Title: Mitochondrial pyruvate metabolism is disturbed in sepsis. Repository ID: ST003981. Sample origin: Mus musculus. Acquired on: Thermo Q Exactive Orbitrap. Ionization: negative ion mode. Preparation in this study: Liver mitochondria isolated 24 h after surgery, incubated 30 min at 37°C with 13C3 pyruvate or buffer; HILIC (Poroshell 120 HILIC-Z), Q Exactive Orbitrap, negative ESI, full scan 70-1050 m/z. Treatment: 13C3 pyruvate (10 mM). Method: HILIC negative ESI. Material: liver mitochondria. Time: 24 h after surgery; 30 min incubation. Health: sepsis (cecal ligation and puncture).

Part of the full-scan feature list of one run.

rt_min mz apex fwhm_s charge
5.10 417.135 8.4e7 53 1
5.10 209.067 6.9e7 54 -
5.14 208.064 9.0e8 6 -
5.14 210.060 4.0e7 65 1
5.22 208.064 8.9e8 4 -
5.29 208.064 8.3e8 5 -
5.54 208.064 8.4e8 2 -
5.57 208.064 7.5e8 3 -
5.66 212.074 1.7e7 103 -
5.83 212.075 1.6e7 2 -
6.14 212.075 1.7e7 19 -
6.47 141.017 1.7e7 5 -
6.59 141.017 1.6e7 7 -
6.69 116.929 1.7e7 4 -
6.71 146.046 5.0e7 4 1
6.78 116.929 1.7e7 4 -
6.84 116.929 1.7e7 7 -
6.90 141.017 1.8e7 10 -
6.97 116.929 2.0e7 13 -
6.98 141.017 1.9e7 8 -
7.14 141.017 1.8e7 2 -
7.16 141.017 2.2e7 2 -
7.24 141.017 2.0e7 6 -
7.31 141.017 2.3e7 8 -
7.33 116.928 1.9e7 6 -
7.51 116.928 2.1e7 3 -
7.55 141.017 2.5e7 13 -
7.65 116.929 2.3e7 4 -
7.82 141.017 2.8e7 19 -
7.92 116.928 2.4e7 2 -
8.08 116.929 2.9e7 5 -
8.15 116.928 2.9e7 6 -
8.24 116.929 3.0e7 4 -
8.29 326.109 3.5e7 7 1
8.30 134.047 2.0e7 4 1
8.36 141.017 3.7e7 38 -
8.40 116.928 3.4e7 2 -
8.53 116.929 3.7e7 8 -
8.57 96.970 1.7e7 12 -
8.62 96.970 2.1e7 4 -
8.65 234.975 4.3e7 159 1
8.65 235.973 2.8e7 156 -
8.66 96.970 3.3e7 3 -
8.67 116.929 3.5e7 6 -
8.71 96.970 6.1e7 2 -
8.72 116.929 3.6e7 8 -
8.72 103.040 1.8e7 47 -
8.74 96.970 8.5e7 3 -
8.76 96.970 8.5e7 2 -
8.79 96.970 8.1e7 3 -
8.89 92.034 1.7e7 2 -
8.92 96.970 3.7e7 4 -
8.93 92.034 5.8e7 3 -
8.94 96.970 5.5e7 14 -
8.95 92.034 7.9e7 2 -
8.96 103.040 1.8e7 3 -
8.98 92.034 9.4e7 6 -
8.98 116.929 2.9e7 2 -
9.02 116.928 3.1e7 3 -
9.02 141.017 2.7e7 9 -
9.02 139.080 1.9e7 13 -
9.12 141.017 2.9e7 5 -
9.13 116.929 3.2e7 5 -
9.14 103.040 2.1e7 12 -
9.15 116.929 3.1e7 4 -
9.26 116.929 3.0e7 2 -
9.29 87.009 1.8e7 9 -
9.32 141.017 3.5e7 37 -
9.32 87.009 1.8e7 2 -
9.33 116.928 3.5e7 5 -
9.33 103.040 2.6e7 3 -
9.36 87.009 2.0e7 4 -
9.42 116.928 3.5e7 12 -
9.44 107.053 2.0e7 9 -
9.45 87.009 2.0e7 6 -
9.48 96.970 1.7e7 25 -
9.49 107.053 2.3e7 10 -
9.55 115.921 1.8e7 20 -
9.61 306.075 1.0e8 17 1
9.62 115.921 1.8e7 5 -
9.65 103.040 2.8e7 5 -
9.69 116.928 3.4e7 6 -
9.69 115.921 2.0e7 2 1
9.70 87.009 2.5e7 25 1
9.75 90.019 4.0e7 4 -
9.77 110.985 1.6e7 8 -
9.78 141.017 2.7e7 5 -
9.80 90.019 8.9e7 3 -
9.81 90.019 9.4e7 3 -
9.81 103.040 2.0e7 9 -
9.82 115.921 1.8e7 3 -
9.83 90.019 1.8e8 3 -
9.83 116.928 2.7e7 2 -
9.84 110.985 1.8e7 3 1
9.86 90.019 1.9e8 2 -
9.88 90.019 2.5e8 2 -
9.89 90.019 3.1e8 2 -
9.89 110.985 1.6e7 6 -
9.89 203.027 3.9e7 5 -
9.90 90.019 3.7e8 2 -
